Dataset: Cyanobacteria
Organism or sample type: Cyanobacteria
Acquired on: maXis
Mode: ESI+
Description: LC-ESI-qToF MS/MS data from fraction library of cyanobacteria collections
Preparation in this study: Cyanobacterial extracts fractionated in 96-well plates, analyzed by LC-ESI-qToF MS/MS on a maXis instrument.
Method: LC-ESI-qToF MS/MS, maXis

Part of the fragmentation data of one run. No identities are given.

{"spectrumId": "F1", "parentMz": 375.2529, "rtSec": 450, "peakList": [[132.9579,8],[149.1382,7],[160.1127,8],[166.0648,8],[167.0901,8],[200.1484,7],[240.9163,7],[278.1204,8],[287.1578,18],[318.2006,11],[326.6992,8],[331.2139,7],[355.2227,8],[356.1949,8],[373.1765,9],[373.2330,28],[373.2723,14],[375.2506,100]]}

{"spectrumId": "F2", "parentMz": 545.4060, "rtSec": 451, "peakList": [[148.0755,7],[209.0817,7],[231.1292,9],[234.1095,16],[275.1359,9],[283.1248,8],[311.1641,8],[326.6812,8],[360.1953,7],[467.2147,8],[479.3336,15],[481.3396,15],[482.3436,11],[498.9936,8],[510.0110,8],[511.3498,27],[513.3618,23],[543.3750,100]]}

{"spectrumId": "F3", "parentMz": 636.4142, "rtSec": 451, "peakList": [[176.0688,1],[194.0789,4],[308.1461,9],[309.1490,3],[311.2188,3],[319.2302,2],[320.2265,1],[366.1849,2],[390.2588,3],[408.2721,20],[409.2725,7],[410.2785,2],[422.2119,6],[522.3403,33],[523.3412,11],[524.3438,2],[634.4691,1],[636.4079,100]]}

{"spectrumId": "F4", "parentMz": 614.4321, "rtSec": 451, "peakList": [[116.0708,6],[154.0854,6],[207.2127,7],[217.1950,7],[230.1368,11],[235.2029,11],[304.2660,9],[344.2049,44],[345.2098,8],[346.2255,7],[350.2703,7],[464.3330,7],[578.4026,32],[579.4051,13],[596.4152,89],[597.4171,48],[598.4235,9],[614.4260,100]]}

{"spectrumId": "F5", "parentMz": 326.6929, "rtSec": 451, "peakList": [[153.0255,11],[154.0168,17],[169.1055,13],[172.0281,12],[181.1591,12],[204.1241,12],[225.9660,13],[242.1427,17],[255.1829,13],[266.1989,11],[270.1558,13],[273.1770,13],[279.1621,15],[281.1917,19],[301.1143,12],[308.1346,13],[317.6935,12],[326.6893,100]]}

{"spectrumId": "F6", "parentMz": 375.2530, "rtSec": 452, "peakList": [[115.0548,3],[125.1047,3],[135.0800,3],[169.1184,3],[174.0667,3],[176.9936,4],[195.1202,3],[207.1035,6],[215.0726,4],[241.1110,3],[270.1198,3],[274.0429,3],[308.1277,3],[342.1634,3],[364.7081,3],[373.1706,5],[373.2351,6],[375.2510,100]]}

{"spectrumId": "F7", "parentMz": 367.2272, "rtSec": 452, "peakList": [[109.1007,7],[140.0591,7],[203.1839,6],[224.1089,7],[261.1476,6],[266.1048,6],[287.0667,7],[287.2286,6],[289.0225,7],[293.0971,9],[299.1272,9],[299.2522,7],[301.2169,6],[307.2000,7],[326.6920,7],[365.2351,7],[365.2639,7],[367.2238,100]]}

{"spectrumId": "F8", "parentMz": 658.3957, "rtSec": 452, "peakList": [[160.0341,8],[161.0358,6],[244.1325,100],[245.1335,34],[307.1956,6],[319.2164,11],[347.2517,7],[377.1348,7],[413.1252,17],[415.1192,7],[430.2532,62],[431.2596,17],[432.2636,12],[544.3192,9],[584.3053,7],[638.3776,7],[656.2369,6],[658.3896,47]]}

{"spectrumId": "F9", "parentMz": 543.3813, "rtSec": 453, "peakList": [[148.0708,3],[231.2110,3],[234.1080,12],[245.1299,3],[275.1384,3],[358.1624,3],[479.3199,4],[481.3357,5],[482.3466,5],[499.9483,3],[508.0058,3],[510.1103,3],[511.3500,5],[511.8199,3],[512.3594,4],[513.3655,6],[514.3719,4],[543.3779,100]]}

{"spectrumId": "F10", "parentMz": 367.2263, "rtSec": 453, "peakList": [[177.0970,13],[211.0636,13],[229.0793,12],[231.1535,13],[235.1346,11],[237.1746,12],[257.0567,12],[259.1255,14],[271.1423,11],[291.1855,13],[301.1836,13],[311.1292,12],[317.1118,16],[326.6941,26],[349.2725,12],[352.2358,14],[365.2670,20],[367.2242,100]]}

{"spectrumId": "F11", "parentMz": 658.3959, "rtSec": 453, "peakList": [[216.0595,8],[244.1324,100],[245.1362,29],[305.6767,8],[315.1230,8],[337.2312,10],[409.7771,9],[413.1209,21],[415.1152,14],[430.2507,42],[431.2535,15],[486.7571,8],[544.3199,16],[584.2971,13],[655.2820,17],[656.2374,8],[656.2786,9],[658.3900,47]]}

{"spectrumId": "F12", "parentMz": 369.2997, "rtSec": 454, "peakList": [[129.0595,8],[158.9917,7],[166.0577,6],[172.0822,6],[188.0793,7],[201.0676,6],[239.1743,5],[271.0302,8],[291.2298,8],[299.1217,6],[325.7865,6],[334.7310,6],[341.2440,6],[347.2095,8],[353.2640,6],[367.2213,19],[367.3134,8],[369.2972,100]]}

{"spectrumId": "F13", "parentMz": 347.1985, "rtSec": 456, "peakList": [[159.1141,9],[175.0820,9],[181.1031,10],[189.1673,9],[216.1074,10],[242.1198,12],[281.1982,9],[283.1620,10],[287.2143,9],[290.1711,12],[301.2252,11],[305.2421,8],[307.1401,10],[326.6927,9],[326.7392,10],[344.2323,11],[345.2368,17],[347.1945,100]]}

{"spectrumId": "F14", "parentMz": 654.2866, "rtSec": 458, "peakList": [[244.1346,13],[249.0940,7],[266.1115,7],[317.1775,11],[319.2289,9],[343.2218,9],[355.1631,20],[356.1550,10],[416.2326,7],[495.2476,8],[508.2621,8],[595.2980,42],[596.3026,15],[597.3004,18],[627.3032,7],[651.3537,7],[652.4294,8],[654.2795,100]]}

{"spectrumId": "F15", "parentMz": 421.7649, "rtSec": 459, "peakList": [[146.0723,11],[191.1543,14],[199.0379,12],[222.9873,12],[237.1318,12],[239.1589,11],[249.1537,11],[263.1544,16],[265.1644,11],[314.1770,12],[323.1915,15],[366.7068,13],[388.1607,12],[412.7562,12],[413.2603,15],[414.6789,12],[420.2419,13],[421.7593,100]]}

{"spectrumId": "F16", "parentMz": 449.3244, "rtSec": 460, "peakList": [[151.1087,12],[191.0799,9],[195.0956,9],[223.1299,11],[229.0763,10],[273.2463,11],[297.1216,10],[305.2141,10],[316.2104,13],[329.1647,9],[331.2950,10],[347.2515,45],[349.2390,16],[378.7408,11],[393.2078,9],[417.2917,100],[418.2993,31],[446.2844,21]]}

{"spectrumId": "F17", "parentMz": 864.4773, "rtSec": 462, "peakList": [[223.1150,3],[406.7350,6],[419.1733,4],[451.2084,3],[488.3017,10],[534.2801,4],[544.2835,4],[655.3607,4],[781.7950,3],[795.3511,4],[796.2186,5],[796.4836,100],[797.4834,46],[798.4905,24],[799.4968,4],[800.5067,4],[818.4647,7],[862.4886,7]]}

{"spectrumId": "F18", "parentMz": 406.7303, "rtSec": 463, "peakList": [[195.1055,3],[210.0434,3],[213.1245,4],[214.0384,4],[228.0503,3],[267.1570,3],[339.1807,3],[340.7039,3],[341.2029,4],[361.2206,3],[367.1946,3],[368.2093,8],[369.2364,9],[386.2176,3],[395.2152,3],[404.2880,3],[405.2086,3],[406.7266,100]]}

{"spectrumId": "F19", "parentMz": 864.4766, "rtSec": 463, "peakList": [[149.1335,4],[380.2085,7],[388.2507,4],[392.1862,4],[488.2935,10],[489.2994,5],[544.2888,10],[561.2271,4],[636.4333,4],[664.4456,6],[722.4825,6],[796.4816,100],[797.4822,43],[797.7693,4],[798.4815,17],[818.4601,7],[819.4802,7],[861.5084,7]]}

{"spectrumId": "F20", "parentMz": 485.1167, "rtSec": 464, "peakList": [[180.1133,6],[194.0351,6],[242.1228,6],[244.1244,6],[271.0432,6],[310.0208,6],[313.1793,6],[313.2744,6],[334.1630,6],[341.2255,6],[398.2598,7],[403.6599,6],[451.7417,7],[467.3784,6],[473.7466,6],[482.2341,6],[482.7913,6],[485.1096,100]]}

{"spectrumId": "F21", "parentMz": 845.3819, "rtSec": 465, "peakList": [[234.2412,7],[245.1392,7],[263.1651,8],[273.1798,10],[358.2362,9],[359.2194,8],[377.2018,9],[378.2119,12],[413.1429,9],[513.1926,7],[603.5157,7],[700.5024,17],[701.4934,13],[715.3232,7],[724.3098,10],[842.5198,7],[843.4823,7],[845.3740,100]]}

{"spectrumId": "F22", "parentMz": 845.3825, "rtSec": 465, "peakList": [[171.1122,7],[233.2265,6],[282.1546,7],[304.2065,6],[355.1572,18],[358.2200,9],[377.2021,10],[379.2044,7],[595.3014,7],[647.4769,7],[648.8146,6],[682.4924,11],[700.4974,11],[701.4800,9],[724.3272,9],[824.5019,8],[843.5691,9],[845.3730,100]]}

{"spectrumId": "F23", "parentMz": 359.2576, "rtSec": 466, "peakList": [[107.0524,6],[121.0619,8],[167.0337,6],[193.0798,7],[214.1339,7],[239.0942,7],[269.3191,7],[291.1481,7],[299.2029,6],[299.3006,7],[301.2181,9],[310.1014,9],[315.1866,7],[317.1813,11],[319.1821,6],[344.8786,6],[356.2981,8],[359.2542,100]]}

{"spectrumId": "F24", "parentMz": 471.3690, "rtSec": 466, "peakList": [[126.0058,9],[159.1196,9],[225.0098,12],[236.0632,10],[237.1593,10],[292.8997,9],[308.1558,12],[345.1596,10],[359.2518,9],[391.2502,17],[409.2132,11],[431.1771,10],[450.3510,9],[451.9409,10],[458.2073,10],[463.1969,10],[465.2853,9],[471.3664,100]]}

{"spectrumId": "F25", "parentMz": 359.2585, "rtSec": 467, "peakList": [[91.0560,4],[119.0816,3],[161.1419,3],[166.0781,3],[215.1340,3],[225.1620,3],[232.1514,3],[268.3005,4],[269.3056,3],[279.2335,3],[288.9158,4],[296.0794,3],[299.1971,6],[301.2082,4],[317.2074,6],[334.1411,4],[357.2113,3],[359.2534,100]]}

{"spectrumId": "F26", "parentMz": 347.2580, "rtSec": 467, "peakList": [[118.0846,7],[124.0053,6],[179.0038,7],[187.1033,7],[190.0880,7],[201.1606,7],[223.1030,7],[267.1611,6],[280.2455,9],[282.1512,7],[285.1714,6],[286.1840,7],[325.1758,8],[333.1740,8],[344.2763,7],[345.2063,7],[345.2704,9],[347.2547,100]]}

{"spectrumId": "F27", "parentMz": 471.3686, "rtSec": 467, "peakList": [[117.0682,10],[125.0914,10],[140.1440,10],[141.0549,11],[147.9932,10],[175.0739,10],[239.1769,10],[239.2326,10],[319.2097,10],[348.6812,10],[350.7170,10],[360.2860,13],[389.2552,11],[391.9851,10],[393.3063,10],[433.9876,10],[457.1979,9],[471.3661,100]]}

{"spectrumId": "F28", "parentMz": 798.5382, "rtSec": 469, "peakList": [[127.0356,3],[163.0780,3],[167.1159,4],[234.0462,3],[313.2708,6],[393.2367,3],[407.2225,4],[614.7643,3],[639.4393,5],[665.4554,4],[671.4651,7],[673.4698,3],[766.5045,21],[767.5122,10],[768.5126,4],[778.4706,4],[796.4787,75],[798.5329,100]]}

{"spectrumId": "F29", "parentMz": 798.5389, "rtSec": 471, "peakList": [[285.2433,5],[311.2238,4],[313.2652,7],[369.2414,5],[401.1484,4],[404.1396,4],[408.2834,6],[499.8278,5],[567.3682,5],[665.4445,4],[671.4796,6],[732.3235,5],[766.5021,17],[767.5056,9],[768.5300,4],[795.4766,5],[796.4821,50],[798.5316,100]]}

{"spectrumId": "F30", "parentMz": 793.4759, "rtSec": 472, "peakList": [[187.0760,17],[225.1201,15],[237.1683,15],[245.1578,18],[285.2471,15],[313.2690,26],[351.2091,19],[499.2584,16],[522.2509,16],[541.2964,16],[584.7077,16],[654.3662,21],[690.3449,19],[707.4279,18],[761.9000,16],[768.4515,16],[777.4897,19],[793.4691,100]]}

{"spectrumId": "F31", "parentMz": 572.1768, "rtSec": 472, "peakList": [[172.0977,10],[285.1635,11],[311.1396,9],[313.1566,24],[329.8980,10],[348.1172,23],[349.1286,12],[365.2254,10],[377.2393,12],[407.2397,14],[433.1713,9],[454.2423,20],[475.2200,20],[484.2748,9],[502.2354,30],[503.2336,17],[511.2011,13],[572.1699,100]]}

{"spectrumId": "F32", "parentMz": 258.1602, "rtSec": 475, "peakList": [[89.0333,9],[109.1008,7],[115.0335,10],[116.1054,10],[123.0431,9],[130.1275,6],[151.0109,10],[156.0415,7],[163.0679,11],[172.0298,7],[211.1186,11],[214.9181,6],[216.0985,11],[217.0182,9],[234.0919,8],[239.0972,8],[241.1482,11],[256.2625,100]]}

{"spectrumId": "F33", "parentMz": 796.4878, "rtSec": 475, "peakList": [[148.1192,9],[235.1392,9],[242.0546,10],[289.1716,13],[301.0972,9],[301.1248,9],[307.1874,10],[310.1858,9],[394.2108,8],[408.2716,10],[469.2776,22],[472.8633,9],[599.4448,8],[639.7717,8],[665.4417,10],[793.4653,17],[794.4763,26],[796.4768,100]]}

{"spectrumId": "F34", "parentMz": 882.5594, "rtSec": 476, "peakList": [[213.1274,7],[241.1111,9],[329.1719,7],[335.2554,7],[347.1926,7],[378.8763,8],[394.2939,7],[407.7409,8],[422.3087,8],[473.0883,8],[477.2011,8],[516.7939,8],[736.4913,14],[737.4973,7],[738.0713,7],[780.8048,8],[862.4171,7],[882.5543,100]]}

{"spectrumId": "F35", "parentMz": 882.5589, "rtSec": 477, "peakList": [[159.1197,7],[185.1268,7],[209.1310,7],[233.1582,7],[291.0432,7],[293.1862,7],[297.1669,12],[408.3147,9],[507.1975,7],[517.0704,7],[657.2326,7],[674.2922,7],[700.5125,7],[736.4875,10],[739.9707,8],[867.4548,7],[879.4925,10],[882.5528,100]]}

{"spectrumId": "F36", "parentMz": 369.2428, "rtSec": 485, "peakList": [[109.1008,4],[121.0970,6],[218.1280,4],[272.1389,3],[284.0972,3],[290.9344,3],[301.1700,3],[308.2433,3],[309.2144,5],[310.3260,3],[313.1865,3],[319.6760,4],[341.1631,3],[347.2447,4],[361.1255,3],[366.2320,3],[367.1888,5],[369.2400,100]]}

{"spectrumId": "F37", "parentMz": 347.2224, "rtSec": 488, "peakList": [[107.0098,4],[110.0309,4],[129.0724,3],[177.0929,4],[178.0924,5],[192.1125,10],[193.1144,4],[233.1133,3],[239.1741,4],[247.1292,23],[248.1343,4],[276.1293,4],[283.2018,7],[301.2136,7],[330.2438,4],[345.2036,3],[345.2405,92],[347.2196,100]]}

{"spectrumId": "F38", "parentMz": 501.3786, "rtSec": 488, "peakList": [[140.0686,11],[178.0252,10],[178.0783,10],[226.9591,9],[239.1529,9],[240.1077,9],[311.6876,13],[328.2048,11],[335.1642,10],[363.1099,13],[395.2231,9],[442.2170,9],[462.2296,10],[464.7058,10],[475.7456,10],[483.3205,9],[499.8058,15],[501.3771,100]]}

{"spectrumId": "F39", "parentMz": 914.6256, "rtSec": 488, "peakList": [[237.0857,6],[263.1651,5],[272.0533,5],[377.2741,5],[379.2638,5],[398.8199,5],[423.1557,5],[430.0907,7],[437.2237,5],[454.1772,5],[458.3052,5],[597.4143,5],[757.7911,6],[817.8904,5],[821.8226,5],[848.6028,5],[882.5815,12],[914.6165,100]]}

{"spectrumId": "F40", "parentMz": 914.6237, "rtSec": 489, "peakList": [[119.0686,4],[157.0625,4],[175.9572,4],[256.1544,4],[277.2118,4],[285.2420,4],[362.1430,4],[391.9615,4],[421.2336,4],[424.9057,4],[537.2809,5],[551.2849,5],[566.8234,4],[592.2640,6],[787.5680,6],[882.5793,8],[883.5941,16],[914.6148,100]]}

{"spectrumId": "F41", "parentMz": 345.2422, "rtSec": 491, "peakList": [[95.0570,4],[103.0643,4],[109.1008,4],[111.0806,4],[121.0992,4],[150.1366,4],[156.1385,4],[159.1321,4],[189.1614,7],[195.1262,4],[199.0631,4],[251.1935,4],[268.2065,4],[285.2259,4],[301.2158,5],[303.2277,6],[343.1913,33],[345.2381,100]]}

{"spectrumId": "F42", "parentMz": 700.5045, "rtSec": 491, "peakList": [[149.1359,9],[165.1313,9],[177.1661,10],[233.2258,18],[271.2464,12],[289.2529,12],[358.2212,28],[358.3124,17],[359.2272,9],[359.3138,14],[376.2199,10],[376.3163,16],[377.3264,10],[664.4727,26],[682.4860,43],[683.4915,30],[698.4734,10],[700.4963,100]]}

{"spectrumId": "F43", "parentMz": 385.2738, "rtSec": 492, "peakList": [[140.0144,5],[159.1245,5],[165.0255,5],[168.0744,6],[170.0593,6],[179.0677,32],[206.0880,6],[219.0950,9],[223.0673,5],[255.1722,8],[255.2122,6],[258.1618,6],[325.2190,6],[343.1944,24],[344.2047,9],[356.7232,6],[383.2738,15],[385.2706,100]]}

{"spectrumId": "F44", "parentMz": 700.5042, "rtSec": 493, "peakList": [[116.0689,22],[133.1003,17],[178.1207,12],[233.2235,18],[251.2375,14],[289.2546,11],[333.2383,11],[358.2234,28],[358.3121,12],[376.3412,12],[646.4642,11],[664.4760,35],[665.4766,26],[682.4864,33],[683.4836,16],[697.4457,14],[698.4501,15],[700.4971,100]]}

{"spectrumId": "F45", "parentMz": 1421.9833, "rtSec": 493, "peakList": [[226.9574,3],[299.1902,3],[347.1552,3],[363.2348,3],[480.2884,3],[547.1428,3],[603.2512,3],[607.2271,3],[669.4210,3],[677.0174,3],[721.1633,3],[722.4801,100],[722.5685,3],[722.7376,3],[723.4834,49],[723.5866,3],[724.4893,11],[824.5117,3]]}

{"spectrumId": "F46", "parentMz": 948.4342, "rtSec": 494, "peakList": [[131.0850,7],[163.1542,8],[259.1445,7],[313.2758,8],[325.1756,8],[393.2070,7],[455.2550,7],[497.1748,7],[601.0827,8],[678.2095,7],[747.3212,11],[826.3707,7],[848.3271,11],[849.3558,11],[930.4225,16],[939.9392,8],[946.4620,7],[948.4263,100]]}

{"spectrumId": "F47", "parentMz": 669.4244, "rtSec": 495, "peakList": [[145.0469,11],[221.2281,17],[227.1734,11],[239.2396,10],[282.0777,11],[333.2430,10],[347.6710,10],[361.2690,16],[362.2759,13],[363.1629,10],[370.2366,13],[413.1761,16],[497.2150,11],[497.3037,33],[498.3216,16],[565.2560,11],[667.4072,12],[669.4198,100]]}

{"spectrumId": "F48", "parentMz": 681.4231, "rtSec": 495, "peakList": [[183.0957,12],[185.0426,11],[186.1217,9],[191.9282,12],[241.1386,11],[275.1115,10],[309.2117,11],[321.1970,16],[372.2614,10],[425.1752,11],[442.4914,10],[474.9168,10],[475.3149,16],[497.3022,26],[498.3110,17],[564.2442,10],[637.4177,10],[681.4183,100]]}

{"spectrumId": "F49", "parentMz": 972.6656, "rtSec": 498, "peakList": [[135.0778,6],[167.0336,5],[267.1124,6],[274.0892,6],[313.1828,8],[325.2138,7],[358.2377,5],[363.2313,5],[447.7530,6],[596.3378,6],[845.5947,9],[910.6506,5],[940.6338,5],[940.9409,6],[969.5681,16],[969.6907,5],[970.6006,11],[972.6614,100]]}

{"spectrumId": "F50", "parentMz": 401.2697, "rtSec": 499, "peakList": [[135.0778,10],[218.1289,7],[231.1346,42],[232.1399,15],[271.1646,13],[272.1743,100],[273.1767,20],[284.1749,9],[289.1752,7],[301.1743,8],[304.1670,10],[313.1768,98],[314.1797,19],[330.1773,9],[359.2190,8],[383.2536,23],[384.2593,13],[401.2637,80]]}

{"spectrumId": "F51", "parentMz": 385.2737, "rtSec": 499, "peakList": [[118.0716,6],[137.0626,6],[157.0449,6],[167.0798,7],[203.0193,6],[218.1277,7],[219.1002,11],[259.1925,6],[261.1572,8],[272.0728,7],[272.1778,7],[284.0867,7],[287.1948,6],[322.1642,8],[350.1877,7],[383.2584,11],[383.2896,15],[385.2716,100]]}

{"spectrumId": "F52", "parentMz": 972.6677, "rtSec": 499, "peakList": [[109.0674,9],[163.0372,8],[245.1300,8],[313.2740,9],[461.1768,9],[503.3044,9],[597.3439,9],[609.0528,9],[615.3019,9],[649.3717,9],[659.3585,15],[749.4800,9],[940.6340,9],[941.6217,9],[969.3890,9],[969.5676,26],[970.5740,23],[972.6548,100]]}

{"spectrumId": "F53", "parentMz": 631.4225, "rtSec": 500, "peakList": [[132.0987,8],[158.9563,8],[171.1042,9],[188.1445,8],[203.0521,8],[205.1689,10],[311.2693,9],[313.2713,12],[350.2026,8],[421.2622,8],[445.1326,8],[469.3895,10],[506.4214,8],[599.8730,11],[621.8458,9],[628.3546,12],[629.3716,9],[631.4162,100]]}

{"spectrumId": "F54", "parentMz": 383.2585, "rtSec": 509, "peakList": [[139.1350,7],[147.9400,8],[155.0362,7],[259.1190,7],[278.1238,7],[279.1238,10],[296.2080,8],[303.2699,7],[305.2470,7],[313.0841,8],[324.3293,7],[331.1862,7],[333.7010,10],[335.0877,7],[341.1996,7],[352.8785,7],[365.2292,7],[383.2539,100]]}

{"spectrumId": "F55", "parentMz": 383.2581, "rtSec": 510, "peakList": [[97.0643,4],[160.1104,4],[165.1338,4],[211.1447,5],[229.1005,4],[238.1044,5],[239.2328,4],[280.1758,6],[301.6710,4],[305.2629,3],[341.1852,4],[345.2744,4],[349.0792,4],[363.2922,5],[364.6971,6],[367.2939,4],[381.2350,4],[383.2554,100]]}

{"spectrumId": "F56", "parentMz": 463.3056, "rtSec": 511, "peakList": [[141.1307,9],[159.1146,8],[175.1452,9],[178.0466,8],[185.1376,8],[205.2091,8],[259.9464,8],[261.2573,9],[271.2410,15],[287.1345,8],[331.1973,8],[365.2595,15],[368.1794,9],[383.7190,8],[441.2354,10],[442.2532,13],[461.3216,9],[463.3035,100]]}

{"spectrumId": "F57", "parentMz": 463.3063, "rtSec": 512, "peakList": [[121.0992,15],[140.1465,12],[141.0582,11],[143.0310,13],[156.1336,11],[206.1940,11],[209.0100,11],[229.1909,11],[255.2126,12],[271.2387,17],[287.9884,11],[289.2509,22],[296.1962,11],[377.2049,12],[405.7262,12],[455.2047,11],[461.2631,13],[463.3021,100]]}

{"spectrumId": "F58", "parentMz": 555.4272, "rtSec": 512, "peakList": [[236.1554,8],[251.1747,8],[275.2174,9],[295.2276,10],[302.1690,8],[313.2076,9],[320.8657,8],[327.1674,8],[345.1672,9],[350.1808,8],[376.8802,8],[391.2175,12],[400.0892,8],[487.0253,9],[514.7286,9],[524.3870,8],[553.2517,13],[555.4224,100]]}

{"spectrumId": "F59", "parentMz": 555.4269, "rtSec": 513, "peakList": [[133.1027,6],[137.0932,6],[143.0881,6],[147.0820,7],[172.1213,6],[174.0223,7],[178.8282,7],[237.1502,5],[269.1527,7],[354.8706,6],[362.2498,7],[392.7109,8],[419.2226,7],[462.1655,6],[471.3284,6],[477.7495,9],[553.2490,7],[555.4229,100]]}

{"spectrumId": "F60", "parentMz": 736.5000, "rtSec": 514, "peakList": [[117.0726,12],[171.0915,13],[285.2394,17],[297.1683,17],[310.0981,13],[339.1773,12],[352.1763,14],[355.2250,14],[359.2546,42],[360.2585,24],[361.2356,29],[365.2684,15],[394.2122,17],[401.2688,21],[409.1249,13],[461.6522,12],[479.3761,19],[736.4971,100]]}
